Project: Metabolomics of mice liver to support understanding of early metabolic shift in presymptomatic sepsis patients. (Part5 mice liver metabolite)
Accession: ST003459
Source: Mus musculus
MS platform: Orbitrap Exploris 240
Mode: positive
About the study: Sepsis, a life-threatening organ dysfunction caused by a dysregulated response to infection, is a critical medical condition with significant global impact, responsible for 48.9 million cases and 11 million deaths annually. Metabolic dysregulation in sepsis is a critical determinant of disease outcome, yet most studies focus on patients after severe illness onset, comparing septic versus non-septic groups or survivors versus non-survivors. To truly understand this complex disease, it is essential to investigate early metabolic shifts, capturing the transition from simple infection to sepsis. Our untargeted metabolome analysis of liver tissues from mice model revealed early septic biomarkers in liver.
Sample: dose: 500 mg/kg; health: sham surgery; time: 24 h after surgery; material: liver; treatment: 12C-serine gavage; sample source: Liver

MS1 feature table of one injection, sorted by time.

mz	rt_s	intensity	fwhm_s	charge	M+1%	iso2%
187.144	309	6.3e4	4	-	-	-
166.050	311	3.3e5	4	-	-	-
114.055	311	7.7e4	28	-	-	-
243.183	312	3.9e5	3	-	-	-
236.128	312	2.9e5	10	1	16	-
99.044	312	2.4e5	4	-	-	-
485.359	312	1.6e5	3	-	-	-
487.299	312	1.6e5	3	-	-	-
253.118	312	1.2e5	3	-	-	-
271.092	312	8.0e4	3	-	-	-
334.690	312	7.5e4	2	-	-	-
400.201	312	6.8e4	3	-	-	-
244.191	313	3.0e5	3	-	-	-
310.140	314	3.2e5	3	-	-	-
447.136	314	1.1e5	3	-	-	-
72.081	315	2.6e5	4	-	-	-
211.105	315	1.7e5	2	-	-	-
74.096	315	3.5e5	34	-	-	-
549.617	315	2.1e5	3	3	79	-
160.076	315	2.1e5	3	-	-	-
219.134	316	1.6e5	3	-	-	-
165.031	317	2.6e5	8	1	6	-
359.240	317	1.4e5	4	-	-	-
413.138	317	1.2e5	3	-	-	-
131.070	317	1.1e5	26	-	-	-
152.057	317	1.0e5	6	-	-	-
149.081	317	8.1e4	22	-	-	-
253.118	318	3.9e5	3	-	-	-
235.111	318	3.9e5	3	-	-	-
224.122	318	1.2e5	31	-	-	-
240.144	318	1.1e5	7	-	-	-
578.962	318	1.1e5	3	-	-	-
114.091	319	2.8e5	18	-	-	-
132.102	319	1.5e5	3	-	-	-
488.283	319	1.1e5	3	-	-	-
302.196	320	2.3e5	2	-	-	-
262.165	320	1.1e5	2	-	-	-
133.050	320	6.2e5	3	-	-	-
154.025	320	2.9e5	3	-	-	-
136.014	320	2.9e5	3	-	-	-
154.038	320	2.1e5	3	-	-	-
329.120	320	1.8e5	3	-	-	-
316.125	320	1.7e5	3	-	-	-
385.008	320	1.3e5	3	-	-	-
115.039	320	1.3e5	3	-	-	-
110.035	320	1.1e5	3	-	-	-
364.031	320	1.0e5	3	-	-	-
122.096	320	8.6e4	8	-	-	-
85.028	320	6.3e4	3	-	-	-
297.108	321	6.7e4	3	-	-	-
294.145	322	2.1e5	3	-	-	-
362.211	322	1.9e5	3	-	-	-
201.123	322	1.1e5	3	-	-	-
279.134	322	1.0e5	3	-	-	-
250.144	322	2.9e5	6	1	15	-
276.180	322	2.1e5	3	-	-	-
352.198	322	1.6e5	3	-	-	-
136.062	323	1.5e5	3	-	-	-
332.171	323	1.4e5	3	-	-	-
303.145	323	1.3e5	3	-	-	-
276.108	324	1.7e5	10	-	-	-
294.181	324	1.6e5	3	-	-	-
247.129	324	8.0e4	3	-	-	-
150.055	324	7.7e4	3	-	-	-
314.850	324	6.3e4	26	-	-	-
485.359	325	7.5e5	3	1	28	-
76.039	326	4.4e5	3	-	-	-
146.081	326	4.1e5	3	-	-	-
260.160	326	3.0e5	3	-	-	-
267.134	326	2.6e5	3	-	-	-
144.066	326	2.1e5	4	-	-	-
71.049	326	6.8e4	4	-	-	-
224.122	326	6.2e4	8	-	-	-
391.201	326	1.9e5	2	-	-	-
167.082	326	9.2e4	3	-	-	-
235.111	326	8.9e4	3	-	-	-
334.186	327	2.6e5	3	-	-	-
147.047	327	2.4e5	3	-	-	-
104.053	327	2.4e5	3	-	-	-
494.746	327	1.3e5	6	2	60	-
430.225	327	6.9e4	4	2	51	-
144.138	328	1.2e5	3	-	-	-
281.113	328	1.0e5	3	-	-	-
138.128	328	6.2e4	10	-	-	-
88.076	329	3.4e5	53	-	-	-
97.076	329	3.0e5	49	-	-	-
252.109	329	3.3e5	6	1	13	-
239.149	329	2.4e5	4	-	-	-
256.175	329	1.7e5	3	-	-	-
267.098	330	3.8e5	3	-	-	-
120.044	330	1.4e5	3	-	-	-
664.172	331	1.3e5	3	-	-	-
423.167	331	1.3e5	3	-	-	-
272.066	331	7.6e4	3	-	-	-
401.185	331	6.2e5	3	-	-	-
573.306	331	5.5e5	3	-	-	-
156.104	331	5.4e5	3	-	-	-
137.087	331	4.3e5	3	-	-	-
126.118	331	4.2e5	3	-	-	-
347.266	331	3.1e5	3	-	-	-
